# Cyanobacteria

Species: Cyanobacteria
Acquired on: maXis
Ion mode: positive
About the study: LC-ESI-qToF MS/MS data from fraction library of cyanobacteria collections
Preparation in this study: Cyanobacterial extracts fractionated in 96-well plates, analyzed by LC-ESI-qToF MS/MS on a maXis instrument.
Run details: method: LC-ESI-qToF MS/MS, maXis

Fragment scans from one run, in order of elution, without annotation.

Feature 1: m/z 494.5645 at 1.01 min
- very strong [above 50% of base peak]: 494.5654
- medium [5-20%]: 158.9666, 226.9522, 288.9187
- weak [below 5%]: 64.0955, 173.0785, 215.0456, 216.9293, 221.9471, 270.3137, 289.9266, 292.9170, 297.1937, 334.8464, 356.9030, 362.9338, 362.9603, 370.7443, 463.2865, 463.7740, 464.7613, 492.5488

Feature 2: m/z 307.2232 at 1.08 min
- very strong [above 50% of base peak]: 307.2236
- medium [5-20%]: 101.0115, 127.0504, 136.9730, 140.9709, 172.0979, 208.8566, 212.9550, 218.8711, 219.0183, 227.0881, 228.9755, 229.1261, 231.9546, 231.9940, 232.9954, 239.1171, 246.9448, 249.9155, 263.8993, 287.1998, 289.2180, 305.1313, 305.2033

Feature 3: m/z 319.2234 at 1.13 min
- very strong [above 50% of base peak]: 162.9739, 240.9879
- medium [5-20%]: 164.9671, 177.1685, 180.9842, 214.9462, 241.9908, 242.9819, 317.2133, 319.2252
- weak [below 5%]: 106.9965, 117.9197, 147.9553, 163.9800, 181.9834, 182.9906, 188.1280, 209.0809, 211.9802, 238.9539, 239.9332, 244.9814, 250.0948, 258.9917, 275.1945, 289.2190, 294.8648, 298.1685

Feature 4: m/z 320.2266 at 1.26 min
- very strong [above 50% of base peak]: 162.9729
- strong [20-50%]: 180.9846, 240.9905
- medium [5-20%]: 79.9163, 138.9201, 160.1233, 163.9734, 164.9668, 166.9660, 181.9904, 242.9766, 244.0975, 244.9067, 259.9727, 281.9208, 320.2250
- weak [below 5%]: 130.0878, 134.9771, 177.1182, 241.9979, 244.9721, 246.9260, 259.0013, 275.2011, 275.9119, 287.1647, 301.2212

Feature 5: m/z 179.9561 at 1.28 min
- very strong [above 50% of base peak]: 101.0036
- medium [5-20%]: 70.8819, 71.8909, 97.8680, 100.9736, 102.0045, 102.9953, 108.9986, 122.9827, 132.9386, 134.9573, 140.0108, 140.9999, 141.9605, 143.9917, 150.0106, 159.0172, 162.0483, 162.9743, 164.0585, 165.9580

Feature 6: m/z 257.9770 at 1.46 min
- very strong [above 50% of base peak]: 134.9573, 178.9464
- medium [5-20%]: 80.0284, 101.9438, 117.0740, 125.1039, 135.9602, 136.9566, 141.9413, 147.0006, 150.9491, 151.1069, 178.0039, 179.0676, 179.9531, 180.9389, 181.1242, 182.0871, 182.1247, 183.0956, 196.9565, 208.0088, 211.1378, 229.2224, 234.9863, 238.9384, 256.2608, 257.9735

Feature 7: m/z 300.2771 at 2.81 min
- very strong [above 50% of base peak]: 300.2778
- medium [5-20%]: 90.8911, 137.0616, 140.1427, 147.0780, 155.0890, 162.9757, 169.1060, 171.1233, 177.9829, 180.0493, 221.1149, 225.0187, 225.1041, 241.1603, 244.2222, 253.2160, 260.1264, 263.7375, 269.0064, 298.1297
- weak [below 5%]: 61.0851, 201.1404, 204.1435, 211.0642, 222.0153, 235.1642, 242.9852

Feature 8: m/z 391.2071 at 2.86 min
- very strong [above 50% of base peak]: 389.1932, 391.2095
- strong [20-50%]: 149.0266, 357.1658, 389.2511
- medium [5-20%]: 137.0593, 141.0931, 145.1030, 169.9300, 173.0811, 207.1052, 214.1185, 216.9857, 219.1392, 247.1577, 307.1606, 315.1553, 317.1750, 331.1505, 332.1967, 345.1361, 359.1857, 359.2249, 360.1840, 361.2001, 375.1497, 375.2095, 388.2443

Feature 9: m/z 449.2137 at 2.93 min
- very strong [above 50% of base peak]: 449.2139
- medium [5-20%]: 134.0238, 159.1225, 161.1146, 178.0942, 199.0990, 257.1086, 273.1512, 297.1447, 321.1528, 345.1648, 355.1854, 357.1650, 361.1970, 369.1937, 373.2043, 383.1081, 389.1940, 415.2050, 416.2124, 417.1867, 418.1860, 431.2111, 447.1934, 447.2388, 447.2905
- weak [below 5%]: 207.1056, 338.0952

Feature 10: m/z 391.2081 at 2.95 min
- very strong [above 50% of base peak]: 391.2076
- strong [20-50%]: 357.1720, 359.1836, 389.1896
- medium [5-20%]: 106.0720, 109.1024, 123.0444, 138.9389, 149.0227, 191.1078, 195.1200, 215.1008, 221.1174, 241.0999, 247.0948, 249.1137, 263.1560, 287.1592, 288.1605, 325.1740, 339.1829, 343.1952, 346.1088, 346.1607, 357.1955, 360.1885, 361.1986, 376.2184

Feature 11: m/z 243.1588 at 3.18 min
- very strong [above 50% of base peak]: 203.1034
- strong [20-50%]: 162.9742
- medium [5-20%]: 98.9737, 109.1047, 120.9518, 121.1029, 123.1219, 127.1101, 131.0067, 140.1404, 142.0791, 143.0248, 151.1194, 153.1667, 155.1034, 163.1102, 163.9797, 166.9981, 168.1136, 168.8292, 170.0520, 179.1054, 197.1181, 202.0447, 204.1107, 205.1058, 221.1265, 232.0760

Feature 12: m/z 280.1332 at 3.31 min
- very strong [above 50% of base peak]: 280.1327
- strong [20-50%]: 203.1025
- medium [5-20%]: 97.9723, 151.1095, 157.9349, 160.1259, 163.1446, 179.9744, 181.0907, 185.1184, 187.0568, 191.0741, 196.1049, 197.0831, 199.0261, 203.1388, 205.1399, 207.1075, 209.0839, 210.0909, 212.7634, 220.1095, 224.1018, 237.1141, 240.0719, 252.1410, 253.1411, 264.1386

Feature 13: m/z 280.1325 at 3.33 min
- very strong [above 50% of base peak]: 280.1341
- strong [20-50%]: 252.1373
- medium [5-20%]: 133.0993, 149.0226, 203.1081, 207.1049, 209.0795, 210.0916, 234.1268, 237.1131, 253.1532, 258.0750, 278.1810
- weak [below 5%]: 109.0631, 117.0741, 130.0471, 149.0649, 157.9975, 168.0800, 180.0786, 180.9852, 188.1091, 195.1091, 205.0117, 229.0871, 235.0650, 240.0670, 263.1595

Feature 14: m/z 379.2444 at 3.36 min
- very strong [above 50% of base peak]: 379.2456
- strong [20-50%]: 377.2300
- weak [below 5%]: 121.0722, 131.0840, 137.0569, 145.1033, 155.1112, 167.0906, 175.1139, 195.1202, 211.0598, 211.1321, 235.1543, 235.1757, 239.1417, 267.0642, 268.0311, 273.1133, 299.2016, 301.1405, 319.1238, 322.2137, 349.2114, 371.2002, 375.2387, 376.2149, 376.2390, 377.2950

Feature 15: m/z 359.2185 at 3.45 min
- very strong [above 50% of base peak]: 359.2200
- strong [20-50%]: 357.2026
- medium [5-20%]: 134.9818, 137.0942, 145.1024, 169.0964, 182.1194, 185.1331, 215.1768, 229.1547, 232.0789, 251.0905, 253.1382, 257.1438, 265.1163, 283.1993, 284.2046, 301.2088, 340.2010
- weak [below 5%]: 119.0901, 175.1162, 205.0914, 217.0112, 258.1597, 283.1644, 297.1386, 315.1153, 321.1876

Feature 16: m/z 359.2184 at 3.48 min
- very strong [above 50% of base peak]: 359.2193
- medium [5-20%]: 327.1629, 357.2030
- weak [below 5%]: 122.0685, 130.0789, 131.0829, 135.0790, 161.1325, 163.0786, 169.1267, 170.9459, 175.1058, 199.1329, 206.1360, 218.1534, 225.1609, 258.1598, 281.2331, 284.0035, 285.2223, 288.9248, 289.7780, 293.2099, 295.0873, 310.1852, 313.1813, 328.1187, 343.2256

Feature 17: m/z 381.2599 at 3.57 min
- very strong [above 50% of base peak]: 381.2609
- medium [5-20%]: 335.2227
- weak [below 5%]: 107.0871, 109.1025, 116.9686, 126.1100, 159.1151, 179.0918, 191.1087, 200.1592, 206.1331, 211.1466, 239.0402, 244.0666, 261.1808, 267.1164, 283.2023, 290.2456, 297.1333, 297.1832, 303.1207, 306.1277, 307.2512, 315.1931, 329.3407, 361.2332, 367.2345, 379.2386

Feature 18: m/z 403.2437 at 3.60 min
- very strong [above 50% of base peak]: 403.2443
- strong [20-50%]: 401.2274
- medium [5-20%]: 95.9479, 135.1275, 149.0954, 160.9051, 176.1079, 176.1554, 182.1033, 193.1098, 207.0656, 230.0942, 231.0491, 245.1030, 262.0209, 267.2074, 283.1755, 285.2255, 318.1255, 319.1878, 325.0771, 327.1843, 344.1937, 353.1798, 354.6512, 356.2084, 380.6658, 400.2154

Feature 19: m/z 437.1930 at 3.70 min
- very strong [above 50% of base peak]: 437.1933
- medium [5-20%]: 357.2032, 359.2178, 361.2343, 435.2079, 435.2191, 435.2877
- weak [below 5%]: 193.0610, 207.1007, 211.0610, 221.1177, 245.1562, 289.1042, 302.1895, 306.0211, 319.1525, 326.1701, 345.2397, 360.2238, 361.3204, 383.2237, 389.2182, 403.1994, 405.2100, 409.1618, 434.2120, 434.2890, 435.2303

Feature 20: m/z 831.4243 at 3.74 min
- very strong [above 50% of base peak]: 437.1935, 438.1956
- medium [5-20%]: 140.1404, 231.1008, 301.1836, 307.2339, 312.1724, 315.2180, 334.2422, 334.7627, 344.7555, 368.0132, 373.0971, 383.2332, 399.2149, 401.1538, 417.2107, 433.2341, 437.1242, 439.1920, 439.2865, 451.2807, 475.2026, 476.2705, 562.1627, 575.7969, 631.2321, 784.0073

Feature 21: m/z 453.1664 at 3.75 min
- very strong [above 50% of base peak]: 453.1688
- medium [5-20%]: 131.0887, 135.0813, 139.0798, 149.0931, 150.9677, 162.9820, 185.0562, 193.0519, 197.1327, 205.0545, 221.0881, 223.0425, 235.1575, 237.1118, 249.1549, 277.0766, 295.1147, 301.1352, 351.1445, 374.1473, 374.2089, 374.8599, 378.9827, 387.2358, 415.2065, 416.2779, 451.2119

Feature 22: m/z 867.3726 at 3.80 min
- very strong [above 50% of base peak]: 453.1683
- strong [20-50%]: 454.1701
- medium [5-20%]: 217.1082, 263.1499, 273.1878, 277.0799, 306.0490, 322.1497, 340.0819, 351.2900, 393.2249, 435.1457, 437.1935, 438.1892, 439.1863, 454.8136, 455.1700, 455.2212, 456.1768, 471.1806, 499.2440, 524.0656, 549.2560, 569.2490, 656.6854, 684.5150, 760.8150, 804.0054

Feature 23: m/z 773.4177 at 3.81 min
- very strong [above 50% of base peak]: 437.1944
- strong [20-50%]: 438.1959
- medium [5-20%]: 136.9918, 145.0216, 177.0257, 195.9580, 209.0869, 249.1517, 262.9143, 272.0573, 299.1285, 331.0768, 332.9117, 354.1944, 364.2393, 391.2147, 393.0079, 397.1735, 401.2316, 403.3372, 405.2627, 413.2542, 433.3665, 439.1948, 453.1655, 526.8211, 569.0068, 664.9993

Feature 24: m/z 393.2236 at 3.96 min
- very strong [above 50% of base peak]: 393.2245
- strong [20-50%]: 250.1536, 347.1832
- medium [5-20%]: 123.0401, 191.0687, 193.0832, 207.0984, 235.1282, 237.1467, 249.1477, 251.1600, 271.2110, 289.1718, 303.1187, 304.1199, 357.2032, 375.2090, 391.2011
- weak [below 5%]: 121.0699, 135.0816, 167.0327, 238.1119, 247.1293, 285.1114, 299.2188, 305.1551, 348.1836, 391.2396

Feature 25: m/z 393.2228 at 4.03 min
- very strong [above 50% of base peak]: 393.2251
- strong [20-50%]: 193.0826, 249.1446, 250.1496, 391.2053
- medium [5-20%]: 123.0798, 130.0947, 137.0546, 162.9743, 177.1315, 207.0885, 207.1745, 225.0592, 231.0945, 233.1534, 235.1375, 238.1240, 268.1680, 269.0318, 271.1191, 281.1395, 287.1648, 305.1324, 333.1875, 347.1821, 353.1386, 360.2170, 391.2790

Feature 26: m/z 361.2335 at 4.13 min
- very strong [above 50% of base peak]: 361.2357
- strong [20-50%]: 343.2274, 344.2240, 359.2174
- medium [5-20%]: 117.0719, 122.0618, 134.1068, 149.0656, 152.0406, 167.1060, 173.1465, 189.1230, 192.1071, 209.1529, 210.1183, 219.1332, 225.0502, 244.1225, 247.1169, 247.1669, 248.9568, 281.1562, 281.1800, 286.2111, 316.2043, 316.2327, 319.1628, 344.2638

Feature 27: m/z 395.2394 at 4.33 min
- very strong [above 50% of base peak]: 278.0835, 280.1000, 306.0749, 340.1215, 355.1419, 367.1090, 395.2382
- strong [20-50%]: 279.0926, 295.1228, 307.0882, 308.0938, 310.1658, 324.0883, 335.0800, 338.1062, 339.1097
- medium [5-20%]: 211.0916, 213.0946, 254.1368, 255.1181, 291.1642, 293.0688, 296.1026, 296.1307, 309.1800, 323.1172, 325.2074, 335.2070

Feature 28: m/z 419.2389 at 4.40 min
- very strong [above 50% of base peak]: 419.2384
- strong [20-50%]: 219.0980, 287.1625, 331.1523, 385.1979, 417.2225
- medium [5-20%]: 113.0457, 157.0656, 175.0688, 179.0676, 193.0793, 217.1490, 219.1390, 236.9216, 245.1457, 248.1354, 253.1033, 261.1421, 270.1499, 275.0327, 303.9458, 325.1677, 343.2306, 347.2577, 378.6646, 386.2031, 399.2304, 401.2353

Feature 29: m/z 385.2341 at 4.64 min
- very strong [above 50% of base peak]: 385.2352
- strong [20-50%]: 309.2044
- medium [5-20%]: 235.1289, 310.2074, 325.1731, 325.2139
- weak [below 5%]: 91.0582, 121.0636, 133.0671, 158.0950, 161.1223, 165.1283, 175.1488, 183.0661, 209.1264, 216.0448, 219.2040, 227.1811, 239.1003, 267.2140, 292.1975, 298.1344, 305.1095, 307.1954, 342.9432, 353.8535, 354.1830, 383.3480

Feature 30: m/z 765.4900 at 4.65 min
- very strong [above 50% of base peak]: 385.2366
- strong [20-50%]: 325.2134
- medium [5-20%]: 219.1391, 253.0053, 269.1499, 327.2303, 342.1660, 343.1828, 364.8509, 385.1562, 386.2418, 388.2246, 388.2599, 389.0917, 389.2354, 390.1996, 401.2327, 403.2381, 404.1488, 404.2474, 406.2653, 409.2623, 417.2040, 419.2340, 441.2949, 477.1958, 763.3915, 765.4855

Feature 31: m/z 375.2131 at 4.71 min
- very strong [above 50% of base peak]: 375.2148
- medium [5-20%]: 137.0266, 137.1337, 190.0849, 193.0906, 205.0914, 212.0962, 217.1196, 218.1267, 243.0477, 245.1185, 249.1075, 267.2073, 281.1962, 286.2313, 291.1542, 293.2097, 295.1909, 297.1693, 310.2025, 313.1786, 317.2173, 331.1825, 341.1689, 359.2181, 360.1671, 360.2847, 373.1978

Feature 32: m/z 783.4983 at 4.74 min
- very strong [above 50% of base peak]: 403.2459
- strong [20-50%]: 404.2480
- medium [5-20%]: 163.1098, 299.2486, 325.2124, 327.1897, 343.2233, 385.2326, 386.2445, 387.2428, 401.2313, 402.2258, 405.2560
- weak [below 5%]: 174.1325, 197.1281, 215.1417, 226.8181, 229.1742, 278.1839, 292.1609, 300.2582, 307.1847, 326.2159, 327.2285, 328.2332, 364.0261, 400.2379, 514.1480

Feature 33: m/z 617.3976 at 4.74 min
- very strong [above 50% of base peak]: 331.1843
- strong [20-50%]: 246.1593, 313.1752, 332.1848, 333.2041
- medium [5-20%]: 103.9835, 116.9901, 145.0310, 149.0974, 187.0758, 188.0837, 191.0630, 214.0688, 217.0907, 257.1146, 263.0818, 271.2074, 314.1803, 325.1592, 334.2068, 335.1824, 336.1219, 351.1329, 355.2397, 393.2244, 444.1841, 485.3163, 499.2568

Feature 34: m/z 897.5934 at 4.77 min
- very strong [above 50% of base peak]: 211.0635, 307.1582, 611.3834
- strong [20-50%]: 229.0755, 230.0754, 239.0961, 325.1700, 612.3851
- medium [5-20%]: 212.0697, 225.0787, 257.1039, 269.1141, 295.1587, 308.1608, 313.1746, 326.1694, 331.1899, 335.1701, 337.1625, 341.1620, 343.1813, 363.1911, 383.1718, 411.2037, 479.2671, 480.2747, 522.2544, 575.6241

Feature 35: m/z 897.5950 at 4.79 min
- very strong [above 50% of base peak]: 211.0638, 307.1591, 325.1686, 611.3818
- strong [20-50%]: 229.0730, 239.0960, 343.1788, 479.2697, 480.2700, 612.3835
- medium [5-20%]: 181.0528, 195.0700, 212.0730, 217.0776, 243.0860, 247.0847, 257.1075, 326.1774, 331.1905, 344.1847, 383.1752, 384.1817, 386.1995, 411.1976, 482.2503, 497.2841, 576.3624, 599.3763

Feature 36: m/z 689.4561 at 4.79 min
- very strong [above 50% of base peak]: 403.2453
- strong [20-50%]: 309.2037, 327.2291, 343.2257, 385.2342, 386.2414, 404.2460
- medium [5-20%]: 149.0943, 159.1175, 169.1031, 197.1337, 207.1007, 211.0638, 229.1561, 230.1671, 285.2229, 307.1524, 308.1546, 309.1342, 325.1668, 325.2146, 327.1935, 344.2274, 371.2184, 377.2339, 387.2414, 401.2275, 405.2520

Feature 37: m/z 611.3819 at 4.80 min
- very strong [above 50% of base peak]: 211.0636, 229.0731, 307.1582, 325.1697
- strong [20-50%]: 308.1621, 343.1802
- medium [5-20%]: 167.0338, 193.0516, 193.2341, 225.0824, 236.0859, 243.0909, 271.0927, 295.1584, 309.1615, 313.1326, 321.2058, 324.1312, 326.1730, 335.1410, 341.1595, 381.0345, 383.1767, 409.2054, 467.2653, 471.3094, 479.2637, 611.3888

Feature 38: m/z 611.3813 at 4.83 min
- very strong [above 50% of base peak]: 211.0643, 229.0743, 307.1588, 325.1681
- strong [20-50%]: 308.1619, 309.2076, 343.1804
- medium [5-20%]: 181.0538, 199.0629, 212.0700, 217.0696, 243.0901, 295.1607, 301.0725, 309.1558, 310.1615, 323.1547, 323.2150, 326.1758, 327.1773, 331.1921, 337.1675, 344.1860, 383.1763, 384.1720, 463.2698, 479.2631, 609.3447

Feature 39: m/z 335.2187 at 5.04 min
- very strong [above 50% of base peak]: 335.2186
- strong [20-50%]: 247.1293
- medium [5-20%]: 107.0829, 133.1027, 147.1217, 161.1020, 165.1180, 197.9772, 204.1078, 207.0975, 207.2116, 238.1055, 248.1331, 248.1759, 250.1546, 258.2729, 273.1860, 274.1834, 277.1094, 287.0938, 287.1600, 291.1941, 292.2289, 295.1895, 299.2210, 320.2398, 333.1982, 333.2426

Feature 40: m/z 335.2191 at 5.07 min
- very strong [above 50% of base peak]: 335.2186
- medium [5-20%]: 207.0989, 333.2025
- weak [below 5%]: 91.0505, 117.0676, 135.0823, 147.0753, 155.1063, 165.1154, 173.1281, 193.0844, 194.1151, 196.0749, 201.1261, 230.1908, 235.1312, 247.1279, 262.1885, 263.2002, 263.9122, 264.2097, 268.0572, 295.1110, 303.2352, 310.2587, 311.2270, 318.2327, 333.1404

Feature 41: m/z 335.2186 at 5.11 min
- very strong [above 50% of base peak]: 335.2195
- medium [5-20%]: 203.1068, 245.1182, 258.2819, 273.1857, 291.1923, 303.2317
- weak [below 5%]: 105.0681, 128.0597, 131.0894, 145.0455, 149.1003, 203.1437, 204.1633, 208.1095, 219.1428, 221.1160, 227.9527, 233.1561, 247.1263, 248.1744, 253.1700, 259.2385, 263.2060, 278.2538, 294.1007, 320.2456, 330.8884

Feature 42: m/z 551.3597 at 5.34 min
- very strong [above 50% of base peak]: 263.1318, 295.1561, 551.3627
- strong [20-50%]: 185.1021, 279.1920, 296.1556, 313.1670
- medium [5-20%]: 115.9548, 207.1717, 219.1862, 225.1846, 252.0816, 252.1480, 264.1361, 265.1422, 275.2077, 277.1691, 281.1443, 291.1749, 299.1619, 300.1514, 314.1641, 317.1074, 333.1366, 375.2102, 416.2125, 505.3477, 526.8937

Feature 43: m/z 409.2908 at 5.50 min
- very strong [above 50% of base peak]: 409.2948
- medium [5-20%]: 126.0474, 159.1176, 172.0665, 177.0864, 187.1412, 191.0658, 203.1124, 211.1581, 215.0454, 255.0703, 255.1211, 275.1285, 275.2011, 277.1890, 282.1783, 331.1833, 333.2783, 335.2177, 341.2314, 361.2255, 369.1400, 371.2499, 388.0362, 389.1583, 395.3072, 407.1891, 407.2900

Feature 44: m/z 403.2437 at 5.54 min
- very strong [above 50% of base peak]: 299.1983, 303.1957, 403.2446
- strong [20-50%]: 219.1017, 323.2225, 343.2231, 385.2293, 386.2485
- medium [5-20%]: 107.0871, 163.1471, 197.1129, 201.1478, 223.0959, 237.1116, 244.1069, 249.1432, 291.1719, 300.1961, 303.1602, 304.1949, 305.2032, 321.1927, 324.2301, 333.2928, 341.2042, 371.2134, 374.2702, 401.2274

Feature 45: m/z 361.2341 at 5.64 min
- very strong [above 50% of base peak]: 361.2357
- strong [20-50%]: 359.2198
- weak [below 5%]: 119.0527, 143.0865, 151.0947, 165.1282, 175.0898, 185.0560, 195.1006, 198.1621, 199.1467, 204.0751, 213.1002, 215.1738, 222.1367, 239.1847, 259.0205, 261.1517, 275.1550, 303.2349, 306.1810, 318.2453, 328.0920, 333.1694, 342.1032, 344.2231, 358.8689, 359.1274

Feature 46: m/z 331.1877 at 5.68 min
- very strong [above 50% of base peak]: 331.1878
- strong [20-50%]: 279.2336
- medium [5-20%]: 93.0720, 109.1004, 112.0449, 136.9799, 140.1473, 147.1213, 166.0887, 179.1476, 181.0519, 184.1339, 193.1221, 195.1451, 207.0996, 209.1582, 216.1178, 219.1419, 221.0908, 246.2603, 251.0953, 260.1171, 277.2204, 291.1650, 295.2320, 299.1694, 305.2101, 315.1752

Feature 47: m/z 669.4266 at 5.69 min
- very strong [above 50% of base peak]: 361.2339
- strong [20-50%]: 229.0792, 357.2036, 359.2162, 362.2390, 363.2460
- medium [5-20%]: 113.0605, 123.0444, 125.1150, 145.0264, 155.1136, 156.0968, 217.0754, 257.1154, 279.2404, 331.1959, 333.1836, 335.2171, 339.1931, 349.1554, 355.1872, 358.2066, 360.2286, 363.2109, 371.1770, 609.3183, 666.4927, 667.3672

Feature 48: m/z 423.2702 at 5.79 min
- very strong [above 50% of base peak]: 367.2248
- medium [5-20%]: 131.0863, 155.0072, 156.0869, 159.1171, 177.1262, 183.1200, 195.0952, 198.1482, 225.1638, 235.1287, 245.1872, 269.2381, 274.1919, 279.0977, 285.2222, 291.1891, 292.1985, 311.2200, 329.1854, 343.2265, 354.1830, 375.1950, 381.1592, 381.2069, 389.0250, 389.2585, 423.2718

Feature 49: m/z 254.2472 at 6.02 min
- very strong [above 50% of base peak]: 254.2489
- medium [5-20%]: 123.1150, 156.1400, 207.1745
- weak [below 5%]: 95.0881, 111.1094, 114.0892, 115.0756, 123.0798, 125.0594, 131.0840, 136.9730, 139.1079, 142.1192, 145.0981, 154.0373, 161.1323, 174.0853, 184.1663, 189.1066, 189.1634, 191.1098, 191.1779, 195.9606, 208.1840, 209.0982, 209.1901, 217.0581

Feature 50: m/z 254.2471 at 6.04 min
- very strong [above 50% of base peak]: 254.2481
- medium [5-20%]: 91.0542, 93.0650, 107.0849, 109.0650, 110.1025, 123.1150, 125.0950, 133.0984, 137.0987, 139.1089, 142.9627, 156.1355, 159.1150, 160.1256, 165.1658, 167.1459, 169.1005, 170.1555, 175.1476, 179.1475, 189.1696, 190.1742, 194.0816, 207.1708, 223.1135, 238.1637
- weak [below 5%]: 184.1662

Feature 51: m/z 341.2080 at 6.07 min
- very strong [above 50% of base peak]: 275.2012
- strong [20-50%]: 133.1031, 147.1161, 195.1337, 235.1679, 263.2000, 303.2302, 321.2451, 341.2072
- medium [5-20%]: 105.0685, 119.0853, 135.1206, 149.1339, 159.1174, 165.1239, 173.1321, 175.1144, 177.1269, 201.1288, 211.1667, 236.1641, 239.1753, 241.1796, 258.1939, 276.1993, 293.2128, 296.2333, 301.1376
